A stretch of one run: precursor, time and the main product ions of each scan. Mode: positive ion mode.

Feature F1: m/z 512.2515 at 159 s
{(502.8661 9), (446.1137 8), (444.0187 10), (433.3450 12), (433.3018 54), (432.3006 100), (430.2813 10), (415.1597 9), (411.1041 10), (408.6536 9), (396.1700 8), (352.1283 9), (342.2078 19), (317.1168 8), (299.0948 8), (298.0989 8), (274.1274 10), (213.1279 12)}

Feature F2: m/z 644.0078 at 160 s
{(644.0154 100), (641.5110 12), (603.0211 11), (602.0264 15), (573.0384 12), (562.0053 9), (541.9662 13), (499.1351 10), (495.1663 9), (485.2556 11), (471.1743 9), (469.5730 10), (468.9980 12), (461.4022 10), (425.9854 16), (397.0374 9), (283.9374 9), (204.0878 18)}

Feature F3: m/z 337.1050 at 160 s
{(337.1083 100), (331.9246 10), (331.2192 11), (313.2145 7), (308.9122 8), (281.7961 10), (280.9450 7), (279.1619 7), (261.1708 7), (248.0641 7), (242.0645 7), (206.1035 7), (206.0807 6), (205.1045 10), (158.0955 7), (134.0138 9), (92.0149 9), (86.1003 7)}

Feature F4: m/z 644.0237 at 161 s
{(641.5134 73), (641.1660 51), (640.9874 64), (603.0326 43), (602.0240 100), (521.5511 43), (519.6971 39), (514.3120 40), (495.6813 46), (467.2356 67), (466.1956 39), (430.0740 54), (411.4340 39), (338.4003 51), (219.0201 43), (212.1039 45), (197.0373 39), (138.0546 45)}

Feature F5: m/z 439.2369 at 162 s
{(439.2373 26), (397.4830 7), (395.0054 8), (391.4068 8), (368.4561 7), (367.1675 8), (330.3313 8), (324.1695 7), (293.2095 20), (292.2051 58), (275.1755 33), (247.1017 8), (241.0657 7), (221.1274 10), (204.0999 48), (182.0943 7), (168.1102 7), (147.0431 100)}

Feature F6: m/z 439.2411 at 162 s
{(439.2347 22), (437.1708 14), (421.2019 18), (405.0339 11), (340.2235 10), (321.2158 9), (293.2016 10), (292.2039 71), (276.1710 9), (275.1771 60), (255.1109 9), (227.0645 10), (205.1039 12), (204.1019 84), (150.0633 10), (148.0460 10), (147.0435 100), (101.0565 10)}

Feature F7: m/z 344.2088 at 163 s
{(344.2076 100), (327.0882 8), (314.0981 8), (302.3203 9), (270.8842 8), (268.1161 8), (247.1869 10), (246.9715 8), (243.9940 10), (241.8458 8), (213.1656 18), (201.1187 13), (193.0240 11), (185.1716 18), (156.0882 13), (147.0820 16), (144.0394 8), (137.0998 11)}

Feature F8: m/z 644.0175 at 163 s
{(644.0128 100), (641.0079 26), (622.9670 6), (615.1389 8), (602.0312 12), (591.0535 9), (573.0386 6), (556.0287 6), (537.2644 8), (534.4854 8), (509.3453 7), (454.4953 6), (432.0205 7), (422.1773 7), (377.2767 8), (269.7130 8), (195.0522 7), (84.0433 6)}

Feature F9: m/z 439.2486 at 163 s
{(411.0842 8), (406.0601 9), (396.2218 11), (392.2444 7), (373.2327 7), (364.2100 7), (336.0925 7), (293.2049 8), (292.2024 69), (276.1754 10), (275.1767 7), (227.9285 7), (204.1033 58), (168.9926 7), (147.0451 100), (120.0748 7), (119.0367 7), (86.1008 8)}

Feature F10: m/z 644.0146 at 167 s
{(644.0119 100), (642.3803 17), (582.1440 7), (582.0114 10), (573.1137 9), (483.0930 7), (460.4439 7), (442.6689 7), (437.1208 13), (326.0454 7), (300.2028 7), (272.9626 7), (212.1604 10), (197.0414 8), (196.1350 8), (187.1134 14), (185.0538 10), (175.0934 7)}

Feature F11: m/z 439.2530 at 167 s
{(439.2465 27), (421.2180 26), (404.4792 19), (364.7031 21), (294.0254 18), (292.2051 96), (276.1742 40), (275.1749 39), (274.1877 43), (274.0713 18), (204.0989 81), (148.0461 19), (147.0437 100), (140.0686 28), (132.0985 19), (127.1589 19), (119.0494 26), (98.0620 19)}

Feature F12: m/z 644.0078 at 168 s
{(644.0095 100), (641.4991 6), (641.0106 10), (622.9850 2), (603.0330 2), (560.7309 2), (545.5881 2), (520.3510 3), (509.2170 2), (484.2114 3), (468.0063 3), (411.0557 3), (406.8779 3), (371.1613 3), (197.1354 2), (179.0272 2), (171.0830 3), (170.0596 2)}

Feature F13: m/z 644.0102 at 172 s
{(644.0135 100), (640.9943 25), (622.0239 8), (602.1710 8), (602.0248 10), (570.6465 10), (552.5738 9), (537.2976 10), (507.1297 10), (504.6756 12), (443.3062 9), (436.9825 9), (379.9966 8), (367.9395 9), (359.0935 9), (325.0022 8), (310.3241 9), (186.0843 14)}

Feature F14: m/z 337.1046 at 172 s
{(337.1026 100), (335.1637 13), (331.2169 11), (319.1274 7), (316.0226 9), (310.1262 9), (296.0330 6), (293.1108 9), (266.1639 6), (264.0383 8), (254.1259 14), (242.9535 9), (238.8714 7), (235.1313 10), (212.9381 7), (186.8737 6), (152.9554 9), (120.0801 6)}

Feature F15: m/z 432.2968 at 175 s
{(432.2986 100), (412.9054 9), (384.7289 11), (378.1730 9), (372.9201 8), (350.2426 8), (319.0803 10), (288.9195 14), (218.1383 8), (213.1694 11), (211.1434 11), (173.0974 9), (148.0102 10), (144.0033 9), (130.0819 9), (127.1110 14), (121.0962 10), (85.0023 8)}

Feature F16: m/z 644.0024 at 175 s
{(644.0096 100), (641.0131 11), (585.4528 6), (544.2957 7), (544.1478 6), (514.9899 10), (507.1645 9), (501.9432 9), (500.6588 7), (476.9955 7), (455.2259 7), (415.3564 6), (398.9177 11), (393.9290 6), (374.4474 6), (298.1369 7), (237.1135 9), (227.1297 7)}

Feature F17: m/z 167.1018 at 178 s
{(167.1051 29), (162.0115 8), (161.9911 9), (148.9962 5), (143.9970 35), (139.0062 5), (129.0724 6), (125.9829 8), (119.0738 11), (102.9686 7), (85.9655 10), (84.9584 100)}

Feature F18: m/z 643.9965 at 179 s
{(641.0093 100), (622.0422 23), (602.0529 33), (582.0125 34), (563.1884 24), (504.3693 32), (453.1067 22), (427.0384 23), (414.6516 21), (410.9327 24), (395.2260 26), (358.1133 24), (338.7985 23), (312.9213 28), (299.0073 23), (254.9209 22), (229.1552 21), (213.1304 22)}

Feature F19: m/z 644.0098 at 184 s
{(644.0101 100), (641.0081 21), (579.9755 4), (550.9749 6), (500.7390 4), (494.8105 4), (469.2970 5), (451.5229 4), (445.1926 4), (431.0756 4), (429.4166 4), (412.9141 6), (398.9819 5), (346.9565 4), (258.7424 7), (241.0825 4), (215.1270 4), (183.9578 4)}

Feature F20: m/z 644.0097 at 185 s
{(644.0113 100), (641.9911 4), (641.0005 11), (607.8552 4), (587.3162 6), (583.7258 5), (557.6458 5), (555.6122 5), (512.0660 4), (456.2927 4), (435.1078 4), (425.7540 5), (405.4738 5), (279.9381 5), (269.9857 4), (204.0881 4), (138.0665 4), (98.0595 5)}

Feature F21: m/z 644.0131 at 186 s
{(644.0112 100), (573.6599 8), (561.0211 8), (559.1624 8), (555.4999 8), (531.1228 11), (512.2838 9), (480.3236 8), (454.4554 10), (437.4422 10), (427.1177 8), (414.8409 8), (394.9430 8), (379.7001 8), (291.9381 9), (229.1494 8), (224.9139 8), (190.0558 10)}

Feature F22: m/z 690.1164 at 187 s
{(687.9750 46), (684.0804 40), (666.5229 52), (641.3555 43), (622.0449 46), (556.9657 43), (496.3443 40), (492.9908 51), (491.9375 42), (418.1696 39), (268.9856 43), (191.1189 62), (179.0068 43), (170.0636 50), (159.0928 100), (136.0774 41), (120.0783 73), (86.0951 91)}

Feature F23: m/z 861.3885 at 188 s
{(861.3964 100), (850.4055 10), (802.2064 9), (801.4523 8), (799.9356 10), (772.9077 8), (573.7762 9), (569.5011 10), (522.3732 8), (459.6949 8), (428.4818 8), (384.7312 8), (306.1290 8), (291.2328 8), (226.1434 8), (193.1356 8), (171.1029 9), (170.0581 9)}

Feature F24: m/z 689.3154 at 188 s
{(689.3118 100), (683.6269 14), (681.7864 13), (680.8998 12), (525.2227 13), (482.9726 12), (471.7919 13), (436.1188 16), (404.9314 15), (372.2087 13), (226.0806 12), (199.0784 13), (187.1080 14), (181.0879 13), (159.0938 35), (121.0889 12), (120.0784 26), (86.0979 26)}

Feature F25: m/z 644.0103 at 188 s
{(644.0078 100), (641.3237 5), (641.0068 17), (640.1177 6), (606.3565 7), (602.0269 6), (543.1639 7), (531.0434 6), (487.3862 9), (479.7591 6), (475.9669 6), (440.8973 6), (400.0023 6), (223.0461 5), (222.1300 7), (167.1037 7), (161.0801 5), (126.0580 7)}

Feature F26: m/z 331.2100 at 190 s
{(331.2116 100), (329.1983 9), (320.9265 6), (313.1169 8), (296.0620 12), (283.2628 7), (264.9651 6), (248.1172 9), (240.0909 7), (231.1138 9), (230.9203 6), (151.0916 8), (149.0587 12), (136.0620 6), (133.1077 7), (121.0603 6), (118.0689 8), (109.0997 6)}

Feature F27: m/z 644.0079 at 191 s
{(644.0126 100), (641.3712 4), (641.0010 11), (633.8590 5), (624.2220 4), (617.3257 4), (603.2814 7), (581.8864 4), (574.3356 5), (574.0831 4), (557.8769 4), (551.2694 5), (528.4274 4), (450.2009 4), (431.1076 4), (418.7596 5), (337.1011 4), (331.2068 4)}

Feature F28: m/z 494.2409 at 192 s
{(486.1683 9), (478.2430 18), (477.2553 10), (476.2265 11), (457.4702 9), (434.4151 10), (431.5180 11), (415.3234 9), (415.2924 22), (414.2838 100), (414.0719 10), (396.2733 16), (346.1904 9), (216.0697 10), (206.0675 10), (203.1519 13), (202.9558 9), (132.1108 11)}

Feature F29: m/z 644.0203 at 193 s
{(641.1452 30), (640.9958 100), (622.0297 31), (609.3034 31), (563.5636 34), (562.0093 44), (560.1917 30), (546.7071 41), (512.9148 38), (502.8904 33), (494.2274 32), (474.0661 28), (452.0754 35), (409.7952 34), (345.0585 33), (331.9315 33), (313.2057 28), (284.2101 28)}

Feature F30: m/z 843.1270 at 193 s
{(843.1334 100), (839.3790 33), (819.3073 35), (815.8661 44), (815.3385 32), (811.5872 38), (797.8553 32), (761.7986 33), (761.6884 39), (760.3153 31), (716.1083 37), (629.1006 31), (564.9473 32), (559.0949 35), (501.3932 34), (170.0645 33), (159.0922 31), (120.0772 54)}

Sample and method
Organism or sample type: Homo sapiens
Mass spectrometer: impact
Extract: ethanol-water (9:1)
Material: feces
Clinical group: healthy
Time: day 2
Method: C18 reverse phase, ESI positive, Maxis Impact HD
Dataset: Malawi Legume Study
